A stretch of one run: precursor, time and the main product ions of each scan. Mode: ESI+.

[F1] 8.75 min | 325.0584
productMz = { 107.085, 163.040, 185.095, 194.000, 212.995, 235.063, 237.113, 239.029, 240.035, 241.029 };
i = { 37, 42, 1000, 33, 25, 204, 23, 33, 59, 804 };

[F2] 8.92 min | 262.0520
productMz = { 57.063, 70.057, 99.132, 121.041, 130.041, 148.977, 148.997, 161.005, 171.994, 214.208 };
i = { 602, 392, 306, 858, 468, 426, 465, 335, 664, 1000 };

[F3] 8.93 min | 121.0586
productMz = { 52.012, 65.032, 67.022, 77.032, 78.041, 79.048, 91.047, 93.062, 94.033, 95.040 };
i = { 106, 23, 312, 557, 19, 36, 279, 130, 1000, 30 };

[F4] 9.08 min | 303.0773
productMz = { 70.068, 99.080, 116.991, 120.981, 136.082, 149.137, 162.872, 189.088, 217.041, 218.087 };
i = { 345, 301, 344, 258, 294, 264, 279, 236, 1000, 456 };

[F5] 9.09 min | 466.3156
productMz = { 43.017, 157.095, 158.078, 171.099, 203.037, 211.169, 227.030, 287.094, 345.149, 406.178 };
i = { 386, 496, 430, 545, 467, 792, 608, 438, 1000, 389 };

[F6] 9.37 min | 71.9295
productMz = { 40.064, 42.034, 44.050, 55.054, 55.956, 56.050, 57.058, 57.189, 58.126, 71.928 };
i = { 110, 1000, 924, 695, 152, 758, 532, 87, 102, 763 };

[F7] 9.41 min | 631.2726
productMz = { 80.947, 299.133, 353.195, 462.198, 530.237, 536.100, 567.227, 581.241, 585.224, 599.239 };
i = { 328, 357, 411, 352, 380, 509, 335, 580, 717, 1000 };

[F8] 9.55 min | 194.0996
productMz = { 58.064, 84.960, 111.043, 116.047, 120.054, 135.043, 135.078, 166.097, 177.070, 179.105 };
i = { 508, 368, 223, 455, 292, 1000, 369, 245, 587, 651 };

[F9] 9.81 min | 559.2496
productMz = { 142.937, 184.071, 331.172, 345.219, 365.258, 383.281, 420.166, 500.248, 527.273, 541.304 };
i = { 210, 364, 216, 242, 204, 1000, 294, 401, 185, 342 };

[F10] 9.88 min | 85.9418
productMz = { 40.970, 41.039, 43.041, 43.055, 44.016, 44.049, 57.935 };
i = { 364, 1000, 317, 753, 469, 779, 784 };

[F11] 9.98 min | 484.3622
productMz = { 60.083, 121.100, 179.143, 188.099, 191.178, 242.027, 259.140, 310.047, 438.264, 484.362 };
i = { 361, 206, 225, 203, 244, 230, 210, 253, 252, 1000 };

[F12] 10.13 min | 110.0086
productMz = { 42.036, 65.036, 65.966, 66.020, 68.983, 81.069, 83.061, 93.033, 94.043, 95.035 };
i = { 147, 98, 58, 237, 1000, 45, 61, 126, 54, 185 };

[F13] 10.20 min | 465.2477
productMz = { 109.101, 126.021, 135.117, 137.130, 175.145, 191.105, 201.161, 231.210, 383.206, 412.283 };
i = { 680, 893, 659, 772, 750, 968, 605, 648, 673, 1000 };

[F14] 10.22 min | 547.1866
productMz = { 274.086, 275.085, 408.986, 414.304, 483.231, 487.156, 493.078, 511.136, 529.150, 530.149 };
i = { 373, 103, 80, 80, 109, 78, 77, 144, 1000, 289 };

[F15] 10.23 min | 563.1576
productMz = { 117.961, 184.075, 185.075, 285.174, 481.225, 485.205, 495.285, 545.168, 545.310, 545.335 };
i = { 250, 1000, 434, 273, 507, 305, 608, 317, 363, 340 };

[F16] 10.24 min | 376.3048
productMz = { 55.056, 57.071, 109.069, 121.104, 135.120, 178.966, 191.181, 195.099, 197.082, 219.993 };
i = { 278, 312, 373, 333, 532, 610, 557, 356, 1000, 715 };

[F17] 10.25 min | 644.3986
productMz = { 67.056, 123.114, 295.110, 397.308, 415.320, 433.325, 471.821, 494.230, 581.236, 613.253 };
i = { 137, 164, 138, 287, 1000, 194, 138, 347, 502, 179 };

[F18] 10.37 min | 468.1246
productMz = { 85.042, 88.977, 100.112, 109.099, 184.072, 294.134, 329.759, 397.278, 449.790, 451.234 };
i = { 474, 565, 1000, 380, 512, 456, 439, 708, 374, 391 };

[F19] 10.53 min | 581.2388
productMz = { 253.096, 285.223, 295.107, 296.110, 297.124, 522.222, 523.235, 537.253, 538.254, 581.239 };
i = { 394, 243, 1000, 238, 252, 322, 325, 266, 492, 999 };

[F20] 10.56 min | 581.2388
productMz = { 239.120, 241.118, 253.126, 295.108, 297.125, 508.193, 522.204, 537.250, 567.222, 581.239 };
i = { 181, 155, 128, 508, 179, 138, 125, 241, 171, 1000 };

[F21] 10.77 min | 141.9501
productMz = { 43.055, 51.940, 56.942, 57.935, 59.930, 67.936, 71.085, 96.938, 97.969, 100.932 };
i = { 136, 376, 1000, 60, 115, 143, 49, 250, 91, 62 };

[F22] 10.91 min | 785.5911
productMz = { 104.108, 142.978, 307.198, 357.269, 399.238, 446.995, 475.001, 512.081, 704.471, 743.781 };
i = { 389, 693, 1000, 389, 490, 496, 507, 749, 415, 687 };

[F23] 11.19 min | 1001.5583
productMz = { 104.107, 184.070, 482.325, 520.349, 542.322, 543.325, 566.318, 623.227, 700.174, 851.518 };
i = { 557, 206, 289, 120, 272, 155, 1000, 147, 99, 119 };

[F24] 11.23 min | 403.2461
productMz = { 73.046, 159.112, 184.076, 225.070, 275.110, 277.213, 281.798, 284.003, 357.227, 367.258 };
i = { 449, 323, 622, 1000, 411, 371, 739, 724, 525, 503 };

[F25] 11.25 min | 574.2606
productMz = { 104.105, 240.102, 282.017, 319.224, 333.200, 335.167, 436.730, 516.273, 518.232, 574.253 };
i = { 294, 162, 251, 146, 128, 501, 144, 159, 625, 1000 };

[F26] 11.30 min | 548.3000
productMz = { 104.106, 184.073, 185.078, 186.074, 240.095, 264.979, 296.019, 487.215, 507.254, 520.231 };
i = { 121, 1000, 195, 162, 64, 139, 66, 111, 69, 59 };

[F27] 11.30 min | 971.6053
productMz = { 135.116, 498.248, 518.324, 519.332, 545.357, 795.609, 796.133, 887.214, 907.512, 925.031 };
i = { 210, 131, 1000, 159, 140, 172, 112, 135, 148, 117 };

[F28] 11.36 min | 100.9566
productMz = { 55.934, 68.981, 69.018, 72.936, 72.956 };
i = { 663, 1000, 32, 594, 484 };

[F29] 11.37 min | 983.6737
productMz = { 104.106, 447.468, 459.259, 497.342, 518.320, 518.832, 519.328, 519.683, 520.332, 534.385 };
i = { 112, 71, 79, 40, 1000, 44, 169, 49, 26, 74 };

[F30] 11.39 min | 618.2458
productMz = { 104.106, 221.139, 226.011, 305.979, 449.145, 479.331, 520.325, 545.263, 554.234, 618.252 };
i = { 185, 181, 344, 260, 233, 205, 189, 168, 165, 1000 };

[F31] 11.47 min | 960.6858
productMz = { 104.107, 518.317, 522.357, 523.289, 523.358, 524.358, 544.336, 545.334, 607.798, 757.018 };
i = { 234, 161, 756, 71, 1000, 86, 457, 261, 84, 67 };

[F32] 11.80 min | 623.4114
productMz = { 59.074, 104.107, 166.938, 184.073, 282.990, 392.184, 521.263, 522.270, 578.290, 623.405 };
i = { 114, 1000, 125, 579, 115, 121, 274, 291, 677, 356 };

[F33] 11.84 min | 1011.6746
productMz = { 519.328, 543.361, 543.396, 546.351, 547.366, 563.368, 564.371, 705.201, 979.935, 1011.665 };
i = { 128, 134, 246, 1000, 254, 186, 133, 173, 139, 211 };

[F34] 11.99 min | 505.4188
productMz = { 57.070, 74.097, 81.070, 117.068, 160.118, 181.045, 225.148, 235.209, 469.399, 505.421 };
i = { 286, 230, 264, 195, 215, 180, 244, 214, 263, 1000 };

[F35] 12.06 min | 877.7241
productMz = { 184.074, 185.076, 532.371, 576.508, 597.358, 695.366, 818.598, 828.952, 832.350, 877.724 };
i = { 30, 22, 36, 18, 24, 20, 22, 22, 24, 1000 };

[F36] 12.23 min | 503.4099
productMz = { 149.132, 164.151, 247.205, 271.163, 275.274, 281.053, 459.376, 467.385, 468.392, 485.395 };
i = { 980, 857, 1000, 935, 856, 847, 826, 923, 865, 950 };

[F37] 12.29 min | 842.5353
productMz = { 46.065, 184.073, 638.336, 659.455, 674.432, 783.452, 806.567, 807.576, 824.579, 842.530 };
i = { 120, 589, 136, 117, 177, 116, 488, 146, 754, 1000 };

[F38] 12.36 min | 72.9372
productMz = { 42.034, 43.018, 44.052, 45.033, 47.343, 53.039, 55.054, 55.935, 57.056, 72.937 };
i = { 208, 329, 131, 238, 111, 86, 195, 486, 39, 1000 };

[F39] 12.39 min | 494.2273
productMz = { 74.095, 90.976, 94.064, 100.119, 110.102, 195.073, 285.125, 417.365, 462.200, 494.223 };
i = { 159, 88, 115, 87, 129, 95, 180, 110, 743, 1000 };

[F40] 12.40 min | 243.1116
productMz = { 92.048, 131.044, 145.098, 168.864, 172.109, 180.867, 185.100, 198.089, 200.094, 227.092 };
i = { 636, 523, 635, 594, 588, 609, 461, 596, 1000, 483 };

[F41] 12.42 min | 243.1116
productMz = { 125.078, 136.875, 153.964, 157.004, 167.912, 180.864, 187.122, 215.113, 215.184, 226.083 };
i = { 889, 1000, 503, 959, 439, 911, 606, 424, 447, 827 };

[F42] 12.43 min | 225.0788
productMz = { 67.054, 105.033, 105.076, 165.864, 169.085 };
i = { 268, 1000, 54, 385, 405 };

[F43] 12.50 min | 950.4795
productMz = { 46.065, 551.257, 669.474, 796.549, 871.638, 882.588, 905.301, 920.404, 930.293, 950.477 };
i = { 551, 205, 271, 612, 258, 1000, 375, 234, 220, 897 };

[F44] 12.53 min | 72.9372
productMz = { 43.018, 44.013, 45.034, 55.935, 55.971, 72.936 };
i = { 492, 61, 180, 1000, 23, 91 };

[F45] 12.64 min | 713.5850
productMz = { 121.100, 127.109, 205.197, 345.242, 399.798, 455.308, 593.695, 645.436, 682.410, 713.584 };
i = { 101, 43, 48, 41, 43, 94, 36, 77, 55, 1000 };

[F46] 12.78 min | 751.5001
productMz = { 46.066, 146.983, 158.961, 184.068, 226.950, 275.094, 400.958, 573.165, 647.514, 683.503 };
i = { 597, 271, 249, 393, 267, 273, 318, 505, 375, 1000 };

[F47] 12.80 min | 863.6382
productMz = { 264.268, 502.497, 503.503, 520.507, 521.511, 522.511, 539.522, 683.563, 845.617, 846.621 };
i = { 132, 47, 46, 318, 1000, 113, 122, 32, 628, 64 };

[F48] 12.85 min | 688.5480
productMz = { 85.102, 86.097, 184.073, 185.075, 267.176, 369.349, 378.164, 492.213, 543.348, 688.547 };
i = { 25, 35, 1000, 107, 18, 36, 22, 15, 18, 203 };

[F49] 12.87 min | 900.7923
productMz = { 46.066, 226.952, 293.210, 603.456, 615.497, 774.498, 832.580, 833.581, 851.705, 900.790 };
i = { 1000, 28, 21, 22, 16, 15, 126, 48, 17, 165 };

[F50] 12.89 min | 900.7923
productMz = { 46.066, 81.070, 169.085, 200.947, 573.145, 691.026, 832.584, 833.581, 866.532, 900.796 };
i = { 1000, 22, 22, 18, 15, 13, 139, 58, 15, 112 };

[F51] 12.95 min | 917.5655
productMz = { 363.186, 469.362, 470.367, 471.369, 697.519, 790.511, 849.576, 850.586, 882.759, 917.560 };
i = { 59, 581, 1000, 407, 157, 69, 532, 153, 71, 121 };

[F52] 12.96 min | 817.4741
productMz = { 184.070, 362.925, 561.264, 697.522, 750.497, 757.555, 759.457, 770.463, 771.466, 772.466 };
i = { 176, 40, 49, 55, 76, 80, 46, 39, 1000, 90 };

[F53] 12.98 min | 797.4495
productMz = { 46.066, 184.074, 305.983, 524.479, 552.498, 697.531, 751.489, 767.987, 780.543, 797.448 };
i = { 174, 760, 120, 109, 69, 122, 98, 108, 206, 1000 };

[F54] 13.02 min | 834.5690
productMz = { 184.073, 237.079, 492.469, 651.532, 698.525, 723.537, 775.520, 802.028, 816.588, 817.586 };
i = { 1000, 150, 142, 264, 490, 416, 373, 190, 391, 189 };

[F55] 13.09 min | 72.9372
productMz = { 41.037, 42.047, 44.051, 44.080, 45.034, 46.065, 55.054, 55.934, 70.066, 72.938 };
i = { 114, 170, 394, 11, 277, 148, 248, 359, 100, 1000 };

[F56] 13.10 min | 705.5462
productMz = { 104.105, 109.102, 126.007, 184.049, 184.073, 185.077, 186.078, 414.295, 420.963, 671.644 };
i = { 21, 14, 15, 13, 1000, 216, 91, 14, 16, 25 };

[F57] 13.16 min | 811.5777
productMz = { 86.096, 184.074, 305.978, 743.561, 744.550, 748.008, 767.380, 793.594, 794.603, 811.587 };
i = { 197, 1000, 220, 389, 127, 101, 135, 169, 269, 496 };

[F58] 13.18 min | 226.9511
productMz = { 69.069, 69.094, 90.977, 125.095, 137.007, 166.865, 167.017, 168.864, 197.027 };
i = { 235, 13, 1000, 34, 140, 31, 90, 85, 184 };

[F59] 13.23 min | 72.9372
productMz = { 42.034, 44.051, 44.998, 45.052, 55.935, 56.049, 56.548, 57.057, 58.060, 72.937 };
i = { 284, 676, 291, 146, 1000, 330, 48, 217, 241, 427 };

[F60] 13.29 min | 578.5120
productMz = { 83.086, 157.098, 162.136, 221.085, 285.238, 306.894, 337.269, 427.359, 450.333, 561.490 };
i = { 527, 478, 481, 452, 590, 417, 1000, 457, 426, 605 };

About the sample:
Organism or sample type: Homo sapiens
Acquired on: 6545 Q-TOF LC/MS
Method: reversed-phase LC
Dose: 5 uL injection
Dataset: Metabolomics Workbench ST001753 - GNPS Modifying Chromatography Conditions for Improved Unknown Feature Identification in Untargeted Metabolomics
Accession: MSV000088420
